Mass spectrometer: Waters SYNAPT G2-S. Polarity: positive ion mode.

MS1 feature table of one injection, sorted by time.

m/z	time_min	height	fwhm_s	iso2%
87.091	21.99	6.5e2	16	-
668.237	21.99	5.4e2	8	-
135.072	21.99	4.6e2	11	-
281.146	22.00	4.5e2	10	-
199.003	22.00	4.4e2	28	-
381.202	22.00	3.9e2	26	-
148.040	22.00	3.5e2	10	-
101.004	22.00	6.8e2	11	-
117.035	22.00	6.0e2	2	-
919.781	22.00	5.4e2	10	-
411.095	22.00	4.9e2	11	-
137.006	22.00	4.4e2	3	-
305.076	22.00	3.4e2	10	-
180.994	22.00	3.4e2	36	-
143.584	22.00	3.4e2	11	-
447.116	22.01	7.3e2	10	-
298.169	22.01	5.8e2	15	-
239.014	22.01	4.1e2	9	-
371.107	22.01	3.3e2	5	-
796.702	22.01	3.2e2	7	-
973.777	22.01	4.0e2	5	-
457.174	22.01	3.5e2	11	-
347.164	22.07	4.6e2	9	-
473.379	22.07	3.2e2	24	-
124.085	22.10	5.4e2	20	-
332.151	22.10	3.5e2	11	-
867.270	22.13	5.4e2	10	-
822.722	22.13	4.7e2	10	-
348.171	22.13	3.3e2	9	-
1053.308	22.14	3.5e2	11	-
263.031	22.14	3.5e2	33	-
150.027	22.16	5.0e2	8	-
77.005	22.16	4.8e2	14	-
839.747	22.16	3.7e2	15	-
786.744	22.16	3.2e2	8	-
389.207	22.16	3.6e2	16	-
255.027	22.16	3.5e2	64	-
351.098	22.16	7.0e2	11	-
140.965	22.16	4.4e2	4	-
313.024	22.16	3.9e2	3	-
250.995	22.16	3.5e2	16	-
250.072	22.17	7.2e2	6	-
367.110	22.17	5.1e2	10	-
427.065	22.17	4.3e2	1	-
814.240	22.17	4.2e2	7	-
840.745	22.17	6.7e2	9	-
354.155	22.17	5.1e2	5	-
213.091	22.17	4.4e2	14	-
1080.313	22.17	3.6e2	11	-
280.131	22.17	3.5e2	8	-
268.255	22.18	5.8e2	5	-
233.238	22.18	4.8e2	21	-
945.777	22.18	4.2e2	22	-
669.233	22.18	3.4e2	13	-
947.281	22.18	7.1e2	11	-
973.273	22.18	4.6e2	3	-
656.216	22.22	6.7e2	8	-
813.751	22.22	3.2e2	4	-
377.205	22.22	4.8e2	4	-
348.183	22.22	4.1e2	14	-
841.243	22.22	3.9e2	4	-
876.758	22.22	3.8e2	17	-
1079.321	22.22	3.8e2	4	-
255.220	22.22	3.7e2	5	-
232.096	22.22	3.6e2	12	-
447.113	22.23	7.2e2	14	-
132.017	22.23	5.8e2	11	-
974.271	22.23	4.1e2	13	-
165.103	22.23	3.9e2	13	-
821.258	22.23	3.5e2	10	-
427.059	22.23	3.4e2	13	-
192.071	22.23	5.4e2	52	-
184.988	22.23	5.1e2	21	-
298.167	22.23	3.7e2	13	-
317.076	22.23	5.4e2	17	-
161.059	22.24	6.3e2	7	-
371.105	22.24	4.1e2	24	-
135.570	22.27	4.6e2	18	-
154.979	22.27	4.0e2	9	-
1133.308	22.27	3.5e2	23	-
205.083	22.27	3.3e2	15	-
136.012	22.32	4.8e2	9	-
151.020	22.32	3.4e2	38	-
132.014	22.34	6.5e2	7	-
117.999	22.34	4.6e2	40	-
120.014	22.34	4.2e2	6	-
361.078	22.34	3.3e2	3	-
973.276	22.35	4.4e2	9	-
354.097	22.35	4.2e2	11	-
1106.311	22.35	3.5e2	23	-
264.100	22.35	3.3e2	14	-
948.772	22.35	3.3e2	14	-
810.710	22.35	3.2e2	10	-
347.170	22.35	7.0e2	27	-
919.279	22.35	6.7e2	10	-
920.277	22.37	6.5e2	14	-
485.198	22.37	3.8e2	9	-
304.289	22.38	3.9e2	14	-
263.056	22.39	5.3e2	2	-
285.323	22.39	3.2e2	14	-
850.735	22.40	3.7e2	15	-
143.585	22.40	3.7e2	17	-
348.182	22.40	3.3e2	11	-
361.353	22.41	4.5e2	7	-
238.018	22.44	5.6e2	16	-
250.998	22.47	3.7e2	6	-
920.786	22.47	3.2e2	5	-
1080.309	22.47	4.6e2	18	-
822.718	22.47	4.4e2	8	-
293.076	22.47	4.1e2	8	-
813.254	22.47	5.2e2	3	-
947.776	22.47	4.2e2	34	-
127.084	22.47	3.6e2	18	-
411.092	22.47	3.6e2	3	-
365.208	22.47	3.4e2	10	-
131.050	22.48	4.5e2	5	-
192.068	22.48	4.1e2	16	-
150.027	22.48	4.0e2	4	-
840.248	22.48	3.6e2	8	-
158.036	22.48	3.6e2	13	-
133.010	22.48	3.4e2	4	-
144.082	22.48	3.3e2	14	-
351.104	22.50	4.7e2	8	-
810.713	22.50	3.2e2	24	-
178.055	22.51	7.2e2	7	-
117.035	22.51	6.5e2	11	-
813.247	22.51	6.4e2	10	-
973.280	22.51	4.0e2	9	-
251.066	22.53	4.1e2	36	-
348.174	22.53	3.8e2	6	-
953.785	22.53	3.2e2	11	-
246.071	22.56	5.4e2	7	-
152.115	22.56	3.5e2	23	-
814.246	22.57	6.2e2	10	-
473.379	22.61	4.4e2	10	-
796.697	22.61	3.7e2	10	-
140.964	22.64	3.2e2	49	-
134.024	22.64	6.5e2	6	-
205.030	22.64	4.1e2	4	-
411.095	22.64	4.0e2	13	-
876.754	22.64	3.2e2	33	-
250.072	22.64	6.9e2	1	-
659.173	22.64	5.6e2	8	-
823.713	22.64	4.1e2	5	-
332.151	22.64	3.8e2	24	-
120.009	22.64	3.5e2	11	-
922.268	22.64	3.2e2	2	-
132.016	22.65	5.8e2	2	-
351.097	22.65	6.5e2	6	-
281.140	22.65	4.9e2	12	-
180.994	22.65	4.0e2	19	-
143.584	22.65	3.8e2	42	-
973.274	22.66	4.9e2	3	-
79.984	22.66	3.3e2	14	-
259.102	22.67	4.8e2	11	-
348.178	22.67	4.0e2	6	-
325.184	22.67	3.6e2	8	-
165.104	22.68	4.7e2	14	-
1079.302	22.68	4.3e2	15	-
850.736	22.68	3.7e2	7	-
142.035	22.68	3.2e2	18	-
363.192	22.68	3.8e2	9	-
668.225	22.69	5.8e2	9	-
341.207	22.69	3.8e2	9	-
920.774	22.69	3.8e2	7	-
457.173	22.69	3.5e2	12	-
866.286	22.69	6.5e2	7	-
919.275	22.69	6.1e2	10	-
237.056	22.69	5.8e2	5	-
343.283	22.69	5.6e2	50	-
947.265	22.69	3.4e2	11	-
365.205	22.69	3.3e2	9	-
945.770	22.70	3.8e2	24	-
132.099	22.70	6.9e2	25	-
231.097	22.70	3.3e2	3	-
265.041	22.70	3.3e2	30	-
233.237	22.72	4.3e2	6	-
205.083	22.74	4.2e2	17	-
921.279	22.77	6.5e2	9	-
1081.304	22.77	3.5e2	11	-
407.126	22.77	3.2e2	6	-
206.133	22.80	3.6e2	10	-
285.324	22.83	3.9e2	19	-
1052.814	22.83	3.3e2	10	-
947.776	22.84	4.7e2	10	-
179.050	22.84	4.0e2	29	-
338.088	22.85	4.4e2	6	-
255.221	22.85	4.2e2	26	-
195.009	22.85	3.9e2	2	-
273.135	22.85	4.5e2	2	-
97.010	22.85	4.3e2	4	-
213.072	22.86	4.9e2	4	-
1079.807	22.86	3.9e2	31	-
973.780	22.86	3.5e2	34	-
919.779	22.86	6.3e2	1	-
133.011	22.86	3.5e2	3	-
293.040	22.87	4.8e2	21	-
407.215	22.87	4.3e2	3	-
1052.802	22.87	3.9e2	3	-
948.775	22.87	3.7e2	6	-
150.024	22.89	5.3e2	14	-
840.741	22.89	3.4e2	7	-
411.096	22.90	4.8e2	3	-
213.090	22.90	4.0e2	17	-
444.158	22.91	7.2e2	20	-
354.155	22.91	4.6e2	12	-
1080.812	22.91	4.0e2	12	-
120.011	22.91	3.4e2	7	-
850.739	22.91	3.3e2	7	-
919.774	22.92	4.0e2	10	-
173.060	22.93	4.7e2	8	-
868.274	22.93	4.2e2	12	-
946.778	22.93	6.8e2	10	-
348.162	22.93	4.3e2	11	-
669.234	22.93	3.7e2	20	-
407.122	22.93	3.5e2	10	-
371.105	23.01	4.5e2	10	-
920.278	23.03	6.6e2	7	-
144.083	23.03	4.0e2	10	-
425.134	23.04	5.9e2	4	-
134.029	23.04	3.3e2	4	-
389.112	23.04	3.2e2	9	-
511.127	23.04	3.2e2	9	-
293.042	23.04	4.8e2	11	-
206.134	23.04	3.6e2	21	-
241.228	23.04	3.6e2	8	-
444.165	23.06	3.2e2	6	-
171.145	23.07	3.4e2	15	-
946.277	23.08	5.6e2	2	-
813.742	23.08	5.4e2	14	-
921.283	23.08	5.3e2	3	-
124.085	23.08	5.1e2	3	-
1079.314	23.08	3.9e2	3	-
136.012	23.08	5.8e2	3	-
839.751	23.08	3.5e2	9	-
381.202	23.09	3.4e2	6	-
338.089	23.09	3.3e2	5	-
325.129	23.09	3.2e2	19	-
237.058	23.10	7.0e2	11	-
348.181	23.10	3.5e2	19	-
814.745	23.10	5.5e2	2	-
920.778	23.10	4.0e2	32	-
876.761	23.10	3.5e2	12	-
309.086	23.10	3.4e2	14	-
264.100	23.10	3.2e2	7	-
946.783	23.11	5.1e2	5	-
268.255	23.11	5.1e2	13	-
919.271	23.11	4.2e2	4	-
656.226	23.11	3.2e2	8	-
89.005	23.16	3.7e2	42	-
367.106	23.16	3.2e2	11	-
334.167	23.16	7.1e2	37	-
275.096	23.16	4.9e2	6	-
280.088	23.16	3.6e2	4	-
131.050	23.17	4.9e2	13	-
365.177	23.17	4.0e2	21	-
840.742	23.17	3.5e2	4	-
268.252	23.17	4.4e2	8	-
336.147	23.17	4.2e2	7	-
363.191	23.17	4.2e2	30	-
118.000	23.18	4.7e2	10	-
304.289	23.18	3.7e2	14	-
214.197	23.18	3.6e2	9	-
329.304	23.18	3.5e2	18	-
263.056	23.18	4.7e2	8	-
948.283	23.18	3.9e2	17	-
814.254	23.18	3.3e2	8	-
265.043	23.18	3.3e2	4	-
205.084	23.20	4.8e2	5	-
154.978	23.20	3.8e2	12	-
142.035	23.20	3.6e2	12	-
212.982	23.20	3.3e2	8	-
457.174	23.23	4.4e2	5	-
461.129	23.23	3.8e2	24	-
947.289	23.23	3.8e2	11	-
313.029	23.25	4.4e2	7	-
285.324	23.25	4.2e2	15	-
473.378	23.25	3.8e2	11	-
836.725	23.25	3.6e2	7	-
407.216	23.25	3.5e2	15	-
668.239	23.25	3.2e2	6	-
343.283	23.26	5.6e2	13	-
365.206	23.26	3.3e2	9	-
231.099	23.27	4.3e2	12	-
973.280	23.27	3.6e2	18	-
822.712	23.28	4.3e2	12	-
697.259	23.28	4.2e2	3	-
256.132	23.28	3.6e2	19	-
111.024	23.28	3.2e2	35	-
161.059	23.31	5.7e2	7	-
919.779	23.31	4.9e2	9	-
340.177	23.31	3.5e2	26	-
840.748	23.33	5.7e2	6	-
132.013	23.33	4.3e2	6	-
411.094	23.33	5.5e2	32	-
293.041	23.33	4.4e2	9	-
946.785	23.33	4.1e2	7	-
347.174	23.33	3.6e2	10	-
238.105	23.34	5.9e2	5	-
945.777	23.34	3.6e2	23	-
250.996	23.35	6.2e2	6	-
165.105	23.35	3.6e2	21	-
134.024	23.35	5.6e2	7	-
813.749	23.35	4.5e2	13	-
246.072	23.35	4.1e2	41	-
839.741	23.35	3.7e2	14	-
238.018	23.37	5.6e2	9	-
269.108	23.37	3.4e2	13	-
145.028	23.38	5.2e2	4	-
427.064	23.38	4.0e2	12	-
97.010	23.38	4.0e2	3	-
118.002	23.38	3.8e2	3	-
206.133	23.38	3.4e2	15	-
255.026	23.38	3.3e2	13	-
448.116	23.38	3.6e2	9	-
275.096	23.38	3.4e2	21	-
814.750	23.38	3.4e2	5	-
920.270	23.39	4.7e2	4	-
669.233	23.39	3.9e2	10	-
214.196	23.39	3.9e2	22	-
823.717	23.39	3.8e2	17	-
945.779	23.39	3.4e2	31	-
85.076	23.39	3.2e2	3	-
231.100	23.39	6.1e2	16	-
389.204	23.39	4.5e2	21	-
361.352	23.39	3.7e2	8	-
348.180	23.39	4.0e2	8	-
848.732	23.39	3.5e2	11	-
277.112	23.39	3.2e2	16	-
365.207	23.40	3.6e2	11	-
1186.340	23.40	3.5e2	10	-
251.066	23.42	4.7e2	15	-
485.199	23.42	3.3e2	3	-
444.158	23.43	5.9e2	11	-
974.273	23.43	4.8e2	9	-
815.246	23.43	3.7e2	8	-
947.284	23.46	5.3e2	6	-
143.584	23.46	5.0e2	24	-
946.280	23.46	3.5e2	14	-
813.248	23.51	5.5e2	10	-
259.101	23.51	4.7e2	16	-
919.280	23.52	6.1e2	12	-
389.118	23.52	4.0e2	12	-
1079.807	23.52	4.0e2	10	-
485.196	23.53	4.3e2	7	-
238.016	23.53	3.9e2	4	-
351.099	23.55	5.9e2	21	-
361.082	23.55	5.4e2	3	-
395.049	23.55	4.2e2	34	-
154.979	23.55	3.2e2	29	-
338.086	23.56	5.0e2	6	-
371.104	23.56	4.8e2	10	-
919.784	23.56	4.0e2	8	-
1133.312	23.56	3.6e2	8	-
199.003	23.56	3.9e2	15	-
213.089	23.56	3.4e2	13	-
150.024	23.57	5.6e2	2	-
920.278	23.57	5.3e2	12	-
1080.307	23.57	4.1e2	22	-
132.102	23.60	5.2e2	4	-
947.287	23.62	4.5e2	2	-
697.257	23.62	4.4e2	9	-
841.748	23.62	3.2e2	21	-
301.275	23.62	5.5e2	4	-
427.061	23.62	3.6e2	7	-
269.108	23.62	3.5e2	10	-
296.126	23.62	3.4e2	7	-
973.775	23.62	3.4e2	7	-
411.097	23.63	5.0e2	8	-
150.023	23.63	4.7e2	4	-
1079.813	23.63	3.6e2	2	-
866.290	23.63	4.5e2	8	-
815.735	23.63	3.6e2	7	-
820.697	23.63	3.6e2	8	-
231.101	23.66	5.7e2	20	-
213.091	23.66	3.6e2	27	-
239.014	23.70	3.3e2	23	-
814.749	23.72	4.8e2	14	-
192.069	23.73	4.8e2	12	-
341.208	23.73	3.4e2	9	-
429.104	23.73	5.7e2	44	-
120.010	23.73	4.9e2	2	-
238.017	23.73	4.7e2	13	-
660.173	23.73	4.1e2	10	-
656.223	23.76	4.9e2	4	-
219.080	23.76	3.3e2	13	-
868.275	23.77	6.0e2	7	-
136.012	23.77	3.4e2	5	-
973.275	23.78	4.3e2	19	-
246.069	23.78	3.9e2	9	-
332.153	23.78	4.1e2	5	-
973.284	23.78	3.9e2	5	-
343.285	23.78	3.8e2	8	-
340.177	23.78	3.4e2	12	-
317.076	23.79	5.9e2	4	-
389.114	23.79	4.0e2	12	-
251.067	23.79	3.8e2	6	-
461.128	23.79	3.4e2	19	-
233.079	23.80	4.7e2	7	-
233.238	23.80	4.5e2	8	-
